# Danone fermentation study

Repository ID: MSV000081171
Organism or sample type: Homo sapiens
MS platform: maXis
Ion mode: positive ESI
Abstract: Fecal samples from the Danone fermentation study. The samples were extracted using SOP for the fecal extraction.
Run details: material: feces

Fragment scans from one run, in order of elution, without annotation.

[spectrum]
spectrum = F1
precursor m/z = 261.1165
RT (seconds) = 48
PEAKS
95.0484 <68>
127.0726 <90>
133.0194 <94>
137.0934 <74>
158.1658 <90>
162.9729 <71>
163.0231 <100>
165.0170 <77>
184.0023 <90>
190.1364 <65>
200.1228 <94>
201.1280 <81>
209.0768 <87>
215.0096 <71>
215.0289 <77>
217.0064 <87>
225.1137 <74>
232.9860 <71>
237.0687 <71>
243.1466 <74>
245.1348 <87>
251.1571 <81>

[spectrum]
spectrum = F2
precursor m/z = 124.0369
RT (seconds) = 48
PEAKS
112.0392 <100>

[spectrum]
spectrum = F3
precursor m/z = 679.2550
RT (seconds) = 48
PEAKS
164.0758 <2>
165.0834 <2>
185.1320 <2>
324.1110 <2>
337.0551 <4>
337.1029 <40>
338.1081 <10>
339.1066 <2>
364.0738 <2>
365.0868 <4>
365.1353 <100>
366.1028 <4>
366.1381 <14>
367.1359 <3>
372.0545 <2>
385.0124 <2>
385.9624 <2>
451.0060 <2>
467.0232 <3>
543.3759 <2>
577.1820 <2>
598.5330 <2>

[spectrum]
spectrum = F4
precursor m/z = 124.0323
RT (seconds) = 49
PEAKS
79.0535 <60>
84.9621 <67>
97.0747 <100>
112.0371 <62>
113.9572 <79>
120.0226 <57>

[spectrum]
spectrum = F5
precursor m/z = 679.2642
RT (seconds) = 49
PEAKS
201.0098 <2>
203.0739 <2>
207.0675 <2>
231.0608 <2>
243.0958 <2>
256.9679 <2>
276.0541 <2>
337.1056 <49>
338.1078 <8>
365.0511 <3>
365.1376 <100>
365.2448 <1>
366.1387 <25>
367.1430 <3>
369.1182 <4>
379.0337 <1>
399.0529 <2>
404.9576 <1>
421.1358 <3>
423.1442 <1>
493.9398 <2>
571.9432 <2>

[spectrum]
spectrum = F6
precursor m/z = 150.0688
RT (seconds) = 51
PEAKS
105.0104 <7>
105.0342 <100>
106.0374 <6>
131.0852 <5>
140.9532 <7>

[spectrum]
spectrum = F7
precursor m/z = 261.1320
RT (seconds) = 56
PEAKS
118.0454 <2>
125.0979 <6>
126.9844 <3>
127.0379 <3>
143.1053 <11>
144.0622 <3>
144.1082 <2>
162.0836 <4>
170.0661 <3>
171.0860 <51>
172.0824 <5>
173.0785 <3>
175.9776 <3>
180.0906 <100>
181.0949 <5>
182.0867 <4>
199.0623 <4>
206.9943 <2>
217.0777 <13>
235.0845 <3>
243.1448 <3>
261.1289 <69>

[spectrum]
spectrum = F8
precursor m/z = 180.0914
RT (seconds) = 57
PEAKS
98.9848 <5>
107.0833 <6>
118.0438 <2>
124.0518 <2>
125.0977 <13>
126.1017 <4>
127.0119 <2>
133.0116 <2>
134.0402 <2>
143.1041 <10>
144.0596 <5>
144.0877 <2>
153.0521 <2>
153.0884 <2>
155.0422 <3>
162.0806 <6>
169.0163 <2>
171.0367 <3>
171.0850 <100>
171.1469 <3>
173.0513 <5>
180.0907 <73>

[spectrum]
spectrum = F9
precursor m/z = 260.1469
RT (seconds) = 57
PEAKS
105.0387 <3>
109.0428 <3>
125.0989 <8>
143.0712 <3>
143.1073 <14>
144.0605 <3>
151.0703 <6>
162.0819 <8>
170.8770 <3>
171.0849 <45>
173.0307 <3>
180.0915 <100>
181.0564 <4>
181.0892 <3>
183.0682 <3>
189.0971 <3>
195.0988 <3>
199.0657 <6>
217.0759 <11>
218.0825 <5>
235.0869 <3>
243.0280 <3>

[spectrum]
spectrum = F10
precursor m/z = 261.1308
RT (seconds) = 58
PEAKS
107.0850 <5>
125.0972 <4>
133.1083 <3>
135.0536 <3>
141.0241 <4>
143.1062 <5>
145.0666 <3>
151.0689 <3>
162.0738 <4>
170.9680 <3>
171.0872 <27>
173.0839 <3>
180.0909 <100>
181.0578 <3>
182.0927 <3>
199.0627 <6>
203.0545 <3>
214.0363 <3>
217.0745 <14>
218.0805 <9>
235.0859 <5>
261.1283 <56>

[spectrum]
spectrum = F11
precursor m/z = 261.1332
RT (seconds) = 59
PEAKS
107.0807 <8>
125.0978 <7>
127.0023 <5>
129.9792 <6>
143.1052 <25>
144.1081 <6>
144.9955 <7>
151.0704 <5>
160.9896 <5>
171.0860 <25>
172.0857 <6>
176.9846 <7>
179.9554 <5>
180.0617 <10>
180.0924 <100>
181.0607 <7>
193.0609 <5>
199.0034 <6>
199.0674 <16>
217.0773 <17>
242.0906 <7>
243.0315 <6>

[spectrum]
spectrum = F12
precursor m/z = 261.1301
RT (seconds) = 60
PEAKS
112.8853 <13>
118.0490 <7>
125.9874 <5>
133.0304 <4>
139.0062 <3>
141.0626 <5>
141.0852 <5>
143.1058 <10>
165.0687 <5>
169.0272 <5>
170.9699 <4>
171.0887 <23>
180.0909 <44>
181.0971 <9>
189.9940 <4>
197.0237 <5>
199.0368 <4>
202.0443 <5>
214.0335 <7>
217.0706 <16>
242.9854 <4>
261.1285 <100>

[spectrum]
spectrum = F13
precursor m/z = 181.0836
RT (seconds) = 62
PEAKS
78.0350 <5>
97.9688 <8>
105.0306 <8>
118.0462 <6>
124.0457 <4>
135.0543 <7>
141.9619 <8>
152.0597 <5>
162.0771 <4>
165.0476 <5>
166.0571 <6>
167.0699 <4>
171.0849 <17>
181.0818 <100>

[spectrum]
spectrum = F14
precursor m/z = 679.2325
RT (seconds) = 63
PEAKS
143.1048 <3>
164.0784 <3>
226.0322 <3>
271.9435 <2>
273.0677 <2>
307.0768 <3>
327.1446 <3>
337.1036 <44>
338.1105 <15>
339.1212 <3>
360.0568 <3>
365.0261 <5>
365.1352 <100>
366.1383 <22>
367.1382 <2>
368.9040 <2>
392.0768 <2>
400.9862 <3>
449.0671 <4>
475.0191 <3>
518.9992 <3>
592.1196 <3>

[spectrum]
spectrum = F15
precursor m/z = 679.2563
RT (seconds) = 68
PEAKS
124.1678 <2>
181.0769 <2>
279.0331 <2>
281.0087 <2>
305.9753 <2>
325.9088 <1>
337.0433 <1>
337.1053 <36>
338.1065 <9>
339.1239 <3>
365.0746 <3>
365.1375 <100>
366.1372 <18>
367.0314 <2>
367.1386 <9>
451.8772 <2>
485.9262 <2>
504.4971 <1>
505.0578 <2>
507.4571 <2>
569.5936 <2>
596.1163 <1>

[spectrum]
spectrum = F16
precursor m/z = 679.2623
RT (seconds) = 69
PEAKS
163.0841 <3>
223.0059 <2>
253.0629 <2>
326.9841 <2>
336.9738 <2>
337.1048 <69>
337.2282 <3>
338.0643 <3>
338.1104 <15>
339.1218 <3>
349.1646 <2>
365.1362 <100>
366.1397 <21>
367.1429 <2>
445.1002 <3>
448.0440 <2>
462.4403 <2>
478.0117 <2>
485.5347 <2>
494.5755 <2>
558.0544 <2>
567.0310 <2>

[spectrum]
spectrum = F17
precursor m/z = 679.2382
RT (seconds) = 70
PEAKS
176.0216 <2>
179.0361 <1>
204.0931 <2>
233.0778 <2>
238.0687 <2>
288.2784 <2>
337.1035 <47>
338.1052 <17>
339.1025 <2>
365.0481 <2>
365.1363 <100>
365.7495 <2>
366.1391 <16>
367.1558 <3>
399.0806 <2>
430.1014 <2>
472.1357 <2>
480.9699 <1>
481.2856 <2>
529.0385 <2>
532.8882 <2>
589.1252 <2>

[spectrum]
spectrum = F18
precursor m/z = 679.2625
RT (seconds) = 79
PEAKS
119.0245 <2>
170.9978 <2>
193.0891 <2>
233.0768 <2>
322.0742 <2>
337.0435 <2>
337.1064 <45>
338.1078 <10>
338.3149 <3>
350.0197 <2>
364.9772 <2>
365.0740 <3>
365.1342 <100>
365.6958 <2>
366.1386 <27>
367.1433 <5>
481.0401 <2>
481.9687 <2>
509.9573 <2>
578.0599 <2>
589.2575 <2>
621.1763 <2>

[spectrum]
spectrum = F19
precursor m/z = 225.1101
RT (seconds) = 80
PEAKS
85.0614 <6>
126.0528 <4>
131.9776 <6>
139.0066 <7>
141.9596 <5>
145.0216 <5>
172.9216 <3>
180.0659 <6>
196.0097 <4>
198.1372 <7>
200.9705 <4>
212.1509 <5>
214.9479 <6>
218.0135 <3>
221.0311 <3>
223.1434 <4>
225.1110 <100>

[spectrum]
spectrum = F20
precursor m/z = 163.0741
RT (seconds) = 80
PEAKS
100.1147 <7>
105.0333 <36>
106.0342 <10>
114.0294 <9>
117.0580 <6>
120.0402 <8>
127.0747 <10>
127.1084 <7>
139.0526 <7>
143.1053 <6>
151.0525 <8>
163.0759 <100>

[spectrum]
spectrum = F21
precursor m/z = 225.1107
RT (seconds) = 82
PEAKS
105.0332 <4>
111.0408 <6>
114.9734 <5>
126.0536 <17>
127.0532 <5>
133.1028 <4>
143.1067 <5>
149.0647 <5>
149.9859 <4>
151.0326 <5>
155.0650 <5>
174.1121 <7>
176.0274 <4>
180.0137 <4>
182.9841 <9>
204.9733 <7>
207.1342 <5>
208.1062 <10>
209.0580 <7>
215.0223 <4>
215.0704 <5>
225.1097 <100>

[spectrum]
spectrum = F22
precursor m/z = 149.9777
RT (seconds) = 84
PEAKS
77.0353 <18>
95.0483 <8>
105.0325 <100>
106.9733 <7>
110.0087 <10>
111.8993 <8>
115.0087 <9>
122.0255 <13>
126.9984 <9>
132.0011 <24>
134.0142 <11>
136.9271 <9>
136.9958 <8>
138.0495 <13>
149.9779 <70>

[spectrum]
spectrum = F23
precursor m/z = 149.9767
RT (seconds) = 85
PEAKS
77.0366 <6>
104.0064 <4>
105.0336 <100>
106.0368 <13>
122.0223 <6>
123.0772 <5>
124.9599 <4>
131.9973 <8>
133.0086 <6>
140.9506 <4>
149.9789 <41>

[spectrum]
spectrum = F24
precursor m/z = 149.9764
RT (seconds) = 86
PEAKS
95.0468 <6>
105.0336 <67>
105.0730 <5>
106.0359 <5>
108.0553 <5>
115.0055 <6>
118.9339 <7>
122.0170 <6>
123.0781 <8>
133.0085 <5>
143.0357 <7>
149.9778 <100>

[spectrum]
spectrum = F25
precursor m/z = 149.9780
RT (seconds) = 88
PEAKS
80.9924 <4>
88.0114 <7>
95.9899 <4>
99.0026 <3>
103.0433 <4>
105.0329 <87>
106.0384 <17>
121.1032 <3>
122.0186 <6>
123.0833 <5>
131.9964 <4>
149.9777 <100>

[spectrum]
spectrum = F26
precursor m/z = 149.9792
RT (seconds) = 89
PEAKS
95.0486 <6>
97.9912 <4>
105.0336 <65>
106.0359 <4>
115.0100 <4>
138.0457 <4>
149.9779 <100>

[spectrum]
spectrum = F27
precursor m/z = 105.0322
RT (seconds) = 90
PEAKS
77.0415 <18>
92.0178 <5>
95.0499 <20>
105.0337 <100>

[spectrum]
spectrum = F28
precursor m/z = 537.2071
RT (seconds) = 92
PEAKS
105.0453 <2>
186.2312 <2>
223.0859 <3>
225.1085 <11>
226.1133 <2>
260.0150 <1>
261.0951 <2>
265.1774 <2>
270.0569 <2>
284.9765 <1>
291.0780 <3>
327.0468 <2>
337.0399 <2>
337.1033 <100>
338.0023 <1>
338.1086 <18>
339.0987 <2>
365.1294 <5>
371.0852 <1>
388.8438 <2>
436.1128 <2>
456.1541 <1>

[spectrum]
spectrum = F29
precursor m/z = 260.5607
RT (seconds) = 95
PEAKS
105.0353 <66>
128.0734 <62>
131.0886 <55>
139.0391 <47>
149.0663 <49>
162.9446 <40>
169.0531 <34>
175.0295 <43>
178.9527 <34>
186.1554 <62>
191.0151 <100>
192.0831 <49>
201.0121 <51>
210.0403 <60>
225.0453 <38>
226.1060 <62>
234.9839 <62>
245.0977 <49>
257.0275 <64>
258.9151 <51>

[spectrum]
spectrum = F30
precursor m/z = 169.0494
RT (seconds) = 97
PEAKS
80.0258 <3>
109.0629 <6>
110.9759 <4>
111.0040 <3>
111.0429 <3>
113.9652 <5>
124.0674 <5>
125.9864 <5>
126.0346 <14>
127.0377 <2>
131.9724 <5>
141.0559 <36>
150.0335 <4>
151.0778 <16>
159.0350 <5>
169.0516 <100>

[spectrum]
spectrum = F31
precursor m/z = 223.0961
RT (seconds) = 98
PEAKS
115.0050 <3>
124.0348 <2>
135.0840 <2>
149.0645 <3>
154.9431 <2>
155.0749 <3>
157.8147 <2>
158.1535 <2>
162.8967 <2>
169.0817 <3>
172.9548 <2>
180.8985 <2>
181.0177 <2>
195.0847 <2>
197.0109 <2>
205.0771 <1>
207.1017 <2>
215.0227 <4>
223.0936 <100>

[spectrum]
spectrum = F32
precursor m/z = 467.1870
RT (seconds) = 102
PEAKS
133.0470 <6>
139.0410 <14>
154.9410 <7>
181.0625 <9>
185.0226 <6>
215.0196 <8>
216.1114 <7>
252.9822 <6>
255.1197 <6>
257.0150 <7>
261.1124 <7>
264.0898 <7>
266.0995 <6>
275.1514 <7>
281.0772 <7>
323.0555 <8>
347.0459 <7>
365.0677 <7>
365.1448 <7>
380.2241 <8>
381.1705 <10>
467.1912 <100>

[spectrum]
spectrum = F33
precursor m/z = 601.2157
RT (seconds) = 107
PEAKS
122.0369 <3>
169.0533 <5>
248.1035 <3>
276.2549 <3>
285.1322 <4>
285.1659 <13>
287.0432 <5>
287.0999 <100>
288.1023 <14>
303.0653 <4>
318.2110 <3>
320.0573 <3>
337.1040 <26>
338.1028 <6>
339.1062 <3>
354.0447 <3>
365.1350 <6>
405.1417 <5>
416.0800 <3>
429.0832 <5>
475.5058 <3>
485.4918 <3>

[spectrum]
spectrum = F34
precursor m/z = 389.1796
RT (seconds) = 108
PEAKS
119.0475 <6>
162.0567 <5>
175.0154 <5>
186.0193 <5>
189.0630 <10>
191.0648 <6>
203.1123 <7>
212.1196 <5>
214.0588 <5>
214.0975 <8>
230.0709 <5>
231.1049 <8>
233.0789 <11>
240.1286 <5>
241.0826 <5>
247.1133 <5>
284.0955 <5>
339.1006 <5>
341.0179 <8>
355.1867 <5>
377.1191 <6>
389.1801 <100>

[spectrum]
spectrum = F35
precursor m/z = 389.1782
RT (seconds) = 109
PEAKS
87.0458 <8>
107.0348 <6>
154.0433 <6>
183.0722 <5>
187.0231 <6>
209.1152 <6>
225.1519 <5>
227.1348 <10>
229.0120 <5>
241.0877 <6>
249.0662 <5>
280.0636 <7>
289.1115 <6>
289.9607 <7>
290.0415 <6>
304.7989 <6>
339.0939 <7>
349.0161 <7>
360.1160 <6>
369.1195 <8>
387.1181 <5>
389.1789 <100>

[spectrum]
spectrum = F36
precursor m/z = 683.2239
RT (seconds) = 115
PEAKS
145.0556 <6>
266.8725 <5>
315.0964 <6>
337.1069 <100>
338.0768 <6>
338.1047 <46>
339.0986 <6>
339.1474 <5>
340.1165 <5>
348.1193 <8>
360.0266 <6>
365.0496 <7>
365.1351 <52>
366.1374 <53>
366.9969 <6>
367.1405 <9>
370.0948 <8>
413.9690 <6>
461.7644 <5>
517.1208 <5>
527.1262 <6>
579.6253 <6>

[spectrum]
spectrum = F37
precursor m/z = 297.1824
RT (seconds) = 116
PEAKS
77.0405 <7>
81.0682 <7>
83.0462 <7>
86.0982 <9>
105.0351 <8>
139.0745 <14>
153.0865 <8>
154.1063 <8>
184.9725 <9>
197.1282 <40>
198.2283 <9>
221.0059 <8>
222.0697 <8>
230.1421 <7>
231.0416 <8>
250.0271 <9>
255.0085 <8>
261.1481 <10>
279.1678 <10>
279.2367 <7>
281.1239 <9>
297.1819 <100>

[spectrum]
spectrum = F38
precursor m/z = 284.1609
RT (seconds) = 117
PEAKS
103.0714 <5>
113.9176 <7>
114.0670 <100>
122.0935 <5>
123.0800 <7>
131.0881 <8>
147.0816 <6>
157.1360 <5>
159.0720 <6>
168.0698 <5>
177.1254 <6>
179.0492 <4>
182.0240 <5>
198.9686 <5>
211.1315 <11>
221.1535 <5>
236.1306 <6>
246.9928 <5>
255.0499 <4>
265.1497 <12>
267.1578 <9>
284.1628 <69>

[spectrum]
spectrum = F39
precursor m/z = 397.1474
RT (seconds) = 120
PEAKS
145.0556 <3>
149.1026 <3>
153.0520 <2>
157.0998 <2>
170.1149 <2>
209.0456 <3>
209.0789 <20>
211.0974 <4>
215.0223 <5>
220.0662 <2>
223.0526 <3>
227.0878 <3>
234.0872 <5>
235.0918 <8>
275.9810 <3>
296.0740 <2>
318.1264 <2>
327.1096 <3>
369.1014 <3>
373.0446 <2>
395.1692 <3>
397.1467 <100>

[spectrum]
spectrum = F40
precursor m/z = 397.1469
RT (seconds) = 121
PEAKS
105.0185 <2>
123.0430 <2>
141.0427 <2>
167.0709 <6>
178.9963 <2>
193.0879 <2>
209.0792 <19>
219.0309 <2>
219.0667 <7>
228.0710 <2>
231.0258 <3>
234.0855 <3>
235.0894 <5>
261.0701 <3>
277.0813 <3>
289.0505 <3>
313.7910 <2>
337.1021 <4>
350.7885 <3>
360.2679 <2>
395.1541 <3>
397.1487 <100>

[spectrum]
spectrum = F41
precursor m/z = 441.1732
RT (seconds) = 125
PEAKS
119.0845 <4>
123.0102 <4>
163.0776 <3>
164.0822 <4>
171.1006 <3>
173.1274 <3>
188.0581 <3>
195.0834 <4>
204.9769 <3>
215.1262 <6>
219.1002 <3>
225.0044 <4>
233.0796 <11>
241.1461 <3>
243.0655 <3>
247.0790 <3>
251.1251 <4>
309.1222 <5>
325.1766 <4>
337.0826 <3>
439.2121 <6>
441.1726 <100>

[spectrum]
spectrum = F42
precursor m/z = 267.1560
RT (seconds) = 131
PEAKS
82.0632 <7>
129.0739 <7>
132.8297 <9>
140.9540 <8>
157.1025 <7>
157.8974 <7>
163.1186 <7>
179.1515 <7>
181.0504 <11>
193.0619 <9>
205.1236 <7>
215.0195 <7>
221.0787 <8>
224.0551 <9>
225.0378 <7>
235.1026 <9>
236.1611 <7>
243.0626 <10>
245.0922 <10>
249.1475 <14>
261.0655 <9>
267.1561 <100>

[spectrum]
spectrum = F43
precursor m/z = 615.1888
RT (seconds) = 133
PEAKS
126.8678 <1>
225.0683 <2>
235.0898 <2>
245.0419 <1>
249.0605 <1>
253.1034 <2>
301.0708 <18>
302.0844 <2>
316.0557 <2>
337.0033 <2>
337.1043 <100>
338.0429 <2>
338.1056 <20>
339.1147 <5>
341.1948 <2>
349.0663 <2>
408.2204 <1>
411.1405 <1>
422.1331 <1>
432.1066 <1>
463.0930 <1>
482.2811 <1>

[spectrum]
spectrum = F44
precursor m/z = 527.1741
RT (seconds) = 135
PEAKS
149.0595 <3>
185.0415 <3>
189.0647 <3>
215.1392 <3>
220.0315 <3>
220.0671 <3>
232.0817 <3>
283.1554 <3>
284.1484 <3>
296.1256 <3>
311.0835 <3>
329.0850 <6>
332.1176 <3>
337.1082 <11>
338.1060 <6>
367.2243 <3>
383.1310 <4>
465.1777 <6>
467.1829 <5>
483.1151 <4>
511.1902 <3>
527.1746 <100>

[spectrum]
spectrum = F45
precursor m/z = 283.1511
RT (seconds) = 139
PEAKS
105.0334 <3>
110.1435 <2>
152.0664 <2>
167.0733 <2>
170.1241 <2>
171.1053 <2>
172.0594 <2>
175.1015 <2>
195.1396 <2>
196.9374 <3>
201.0075 <2>
224.1709 <2>
225.8990 <2>
241.1601 <2>
247.0422 <2>
265.1384 <9>
265.1765 <2>
266.1408 <2>
277.0804 <2>
277.1542 <3>
281.1359 <7>
283.1511 <100>

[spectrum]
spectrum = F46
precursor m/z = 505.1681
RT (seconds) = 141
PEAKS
121.0278 <6>
136.8224 <6>
139.0184 <6>
167.0683 <7>
178.0817 <6>
181.0473 <7>
192.9870 <5>
205.0460 <7>
215.1309 <5>
235.0237 <6>
237.0952 <5>
256.1663 <7>
303.0820 <10>
329.0901 <5>
364.1277 <5>
365.1389 <10>
366.1406 <6>
397.1028 <6>
405.0798 <6>
426.0404 <6>
470.2305 <6>
505.1669 <100>

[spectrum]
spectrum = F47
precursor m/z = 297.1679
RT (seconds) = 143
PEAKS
133.0988 <5>
136.9370 <7>
143.0750 <6>
149.0689 <13>
153.0950 <5>
157.0552 <5>
166.0855 <6>
167.0604 <8>
177.0553 <6>
203.0722 <6>
205.1713 <6>
207.0142 <6>
217.0842 <6>
233.1663 <5>
250.0490 <5>
252.0807 <5>
253.1123 <6>
260.7561 <6>
261.1604 <10>
290.1198 <6>
295.1627 <8>
297.1696 <100>

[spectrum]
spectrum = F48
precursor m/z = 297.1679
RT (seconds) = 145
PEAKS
85.0281 <14>
97.0296 <13>
105.0335 <17>
123.0676 <10>
131.0812 <10>
133.9691 <10>
135.0431 <15>
139.0365 <10>
175.0423 <11>
181.0486 <11>
190.1220 <10>
202.1111 <21>
206.1417 <11>
218.1325 <12>
223.1035 <20>
251.1298 <12>
263.0728 <11>
278.1792 <18>
281.0849 <12>
290.0938 <10>
295.1411 <15>
297.1652 <100>

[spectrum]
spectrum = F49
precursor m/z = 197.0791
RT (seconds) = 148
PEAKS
81.0605 <9>
85.0664 <18>
95.0843 <7>
96.0945 <11>
97.0645 <7>
97.9941 <10>
98.0604 <7>
105.0314 <18>
109.0991 <7>
115.9605 <7>
123.0834 <10>
131.0847 <7>
140.1497 <9>
151.0766 <10>
154.9830 <8>
162.0532 <8>
174.0483 <9>
175.0756 <12>
179.0751 <9>
182.0042 <8>
185.0500 <10>
197.0801 <100>

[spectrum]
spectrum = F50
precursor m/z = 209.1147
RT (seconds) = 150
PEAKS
93.0723 <4>
99.0433 <9>
99.0799 <5>
100.0844 <4>
105.0375 <5>
107.0875 <7>
120.0822 <9>
121.0997 <9>
131.9733 <5>
134.1032 <4>
149.0597 <28>
151.1090 <11>
156.0407 <4>
165.1419 <4>
175.9181 <4>
187.0796 <5>
189.0769 <7>
191.1554 <21>
193.1362 <22>
197.0853 <4>
198.0739 <7>
209.1164 <100>

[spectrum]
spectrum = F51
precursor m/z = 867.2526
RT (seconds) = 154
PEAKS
139.0448 <3>
156.0125 <81>
157.0123 <12>
185.1176 <4>
219.1037 <6>
249.1120 <16>
250.1168 <5>
267.1253 <9>
283.1550 <5>
285.0213 <100>
285.9066 <4>
286.0236 <14>
287.0168 <27>
317.1049 <4>
403.1116 <4>
467.1023 <4>
476.0983 <4>
499.1725 <4>
529.3360 <4>
553.1907 <4>
602.7114 <4>
605.2227 <16>

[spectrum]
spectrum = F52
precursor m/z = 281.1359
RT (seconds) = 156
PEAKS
81.0581 <3>
101.0607 <2>
105.0376 <3>
107.0620 <3>
110.0688 <3>
113.0674 <5>
128.0592 <3>
131.0858 <3>
139.0305 <3>
165.0908 <11>
177.0932 <5>
181.0470 <3>
183.1037 <3>
195.1071 <3>
214.0337 <4>
234.1125 <3>
236.1758 <4>
238.2495 <3>
251.1203 <7>
264.1139 <3>
265.1389 <3>
281.1364 <100>

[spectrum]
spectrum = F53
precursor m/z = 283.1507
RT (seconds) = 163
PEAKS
99.0435 <7>
123.0423 <58>
125.0959 <8>
131.0908 <7>
149.0949 <7>
156.0148 <11>
165.0879 <8>
181.0495 <100>
182.0520 <18>
198.0508 <7>
200.0350 <9>
219.0169 <13>
223.7989 <7>
225.1088 <19>
236.1010 <7>
237.0253 <25>
239.0322 <7>
251.1170 <13>
265.1426 <17>
270.0584 <19>
279.0610 <22>
283.1518 <64>

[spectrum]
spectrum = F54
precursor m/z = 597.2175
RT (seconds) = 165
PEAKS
144.0589 <16>
167.0704 <61>
175.0751 <27>
181.0510 <85>
182.0538 <17>
187.0766 <20>
233.0846 <36>
237.1097 <16>
249.1133 <29>
263.0958 <20>
281.1232 <18>
283.1539 <25>
337.1051 <99>
338.1103 <22>
366.1322 <17>
369.2256 <18>
383.0958 <15>
399.1385 <16>
417.1493 <26>
418.1530 <19>
421.1817 <39>
435.1625 <100>

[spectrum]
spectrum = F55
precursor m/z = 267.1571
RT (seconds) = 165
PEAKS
99.0454 <2>
129.0685 <2>
131.0809 <1>
132.0546 <1>
153.0929 <1>
155.0574 <1>
157.0670 <1>
159.0793 <3>
170.0737 <1>
171.0771 <1>
187.0745 <2>
189.0920 <2>
190.0699 <1>
191.1075 <1>
219.0969 <1>
231.1013 <1>
237.1082 <1>
249.1130 <20>
249.1448 <3>
250.1117 <3>
265.1402 <2>
267.1563 <100>

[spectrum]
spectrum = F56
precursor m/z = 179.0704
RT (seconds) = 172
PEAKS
79.0325 <6>
98.9843 <7>
116.0578 <6>
119.0525 <23>
120.0540 <10>
133.0672 <6>
136.0502 <6>
137.0611 <7>
138.0597 <10>
144.0791 <9>
146.0298 <6>
147.0428 <23>
149.0089 <5>
151.0437 <7>
161.0495 <11>
163.0757 <7>
164.9891 <8>
170.0176 <5>
177.0077 <8>
179.0718 <100>

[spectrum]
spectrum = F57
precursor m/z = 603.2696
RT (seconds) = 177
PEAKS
173.0610 <1>
181.0479 <1>
205.0857 <1>
209.0485 <4>
227.0598 <17>
245.0698 <33>
246.0721 <4>
263.0805 <42>
264.0844 <5>
281.0919 <2>
365.1353 <1>
415.1644 <100>
416.1685 <21>
417.1739 <4>
419.1605 <1>
433.1743 <4>
434.1851 <1>

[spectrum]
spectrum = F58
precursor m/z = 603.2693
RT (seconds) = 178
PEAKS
179.0708 <2>
181.0551 <3>
209.0474 <6>
227.0604 <13>
228.0642 <3>
245.0717 <27>
246.0730 <4>
263.0799 <37>
264.0836 <6>
265.0853 <1>
281.0888 <2>
307.1547 <2>
337.1043 <3>
365.1360 <5>
367.1291 <1>
395.1987 <2>
414.1876 <2>
415.0692 <2>
415.1642 <100>
416.1667 <21>
417.1707 <5>
433.1837 <4>

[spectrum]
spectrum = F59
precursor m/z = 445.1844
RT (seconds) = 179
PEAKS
101.0567 <5>
123.1221 <6>
127.0378 <9>
163.0436 <7>
211.2337 <6>
233.0783 <12>
261.1026 <7>
265.1302 <6>
268.0924 <12>
271.0919 <5>
299.0172 <5>
306.0408 <7>
325.0515 <5>
328.1799 <5>
339.1414 <5>
353.1005 <7>
411.1474 <6>
443.1294 <5>
443.1847 <8>
443.2597 <6>
443.2878 <7>
445.1891 <100>

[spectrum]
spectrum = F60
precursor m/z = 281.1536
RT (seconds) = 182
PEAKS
98.9752 <8>
107.0489 <100>
108.0501 <5>
116.9851 <3>
119.0854 <5>
133.0651 <60>
135.0803 <8>
147.0628 <3>
147.0828 <27>
158.9971 <9>
159.1226 <3>
161.0979 <14>
177.0050 <13>
185.0470 <10>
187.1119 <35>
188.1130 <8>
207.0338 <4>
225.0409 <4>
259.0927 <7>
268.0961 <64>
269.0956 <6>
281.1513 <60>

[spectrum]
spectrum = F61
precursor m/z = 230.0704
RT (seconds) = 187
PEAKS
77.0389 <4>
95.0482 <2>
100.9916 <1>
105.0335 <59>
106.0373 <10>
145.0135 <1>
149.0596 <23>
150.0630 <26>
151.0648 <2>
160.9917 <4>
163.0297 <6>
179.0009 <10>
180.0061 <2>
181.0380 <4>
197.0121 <23>
198.0138 <2>
207.0542 <10>
211.0959 <1>
212.0991 <5>
215.0233 <32>
225.0651 <8>
230.0702 <100>

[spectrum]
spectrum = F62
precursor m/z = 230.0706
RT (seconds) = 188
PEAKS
77.0390 <3>
95.0501 <1>
105.0337 <65>
106.0370 <8>
145.0182 <2>
149.0593 <23>
150.0629 <21>
151.0646 <3>
160.9912 <4>
163.0288 <5>
179.0030 <11>
181.0382 <5>
197.0123 <23>
198.0132 <3>
207.0531 <6>
212.1020 <5>
215.0227 <29>
216.0246 <3>
217.0305 <1>
225.0646 <6>
226.0692 <1>
230.0708 <100>

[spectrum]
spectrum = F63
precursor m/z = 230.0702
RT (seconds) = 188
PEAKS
77.0394 <2>
95.0491 <2>
105.0334 <56>
106.0374 <10>
117.0004 <1>
118.9999 <2>
145.0156 <1>
149.0600 <19>
150.0638 <20>
160.9903 <5>
163.0273 <5>
179.0023 <11>
180.0056 <2>
181.0382 <5>
197.0125 <18>
198.0153 <3>
207.0529 <7>
212.0997 <3>
215.0234 <27>
216.0300 <2>
225.0652 <6>
230.0703 <100>
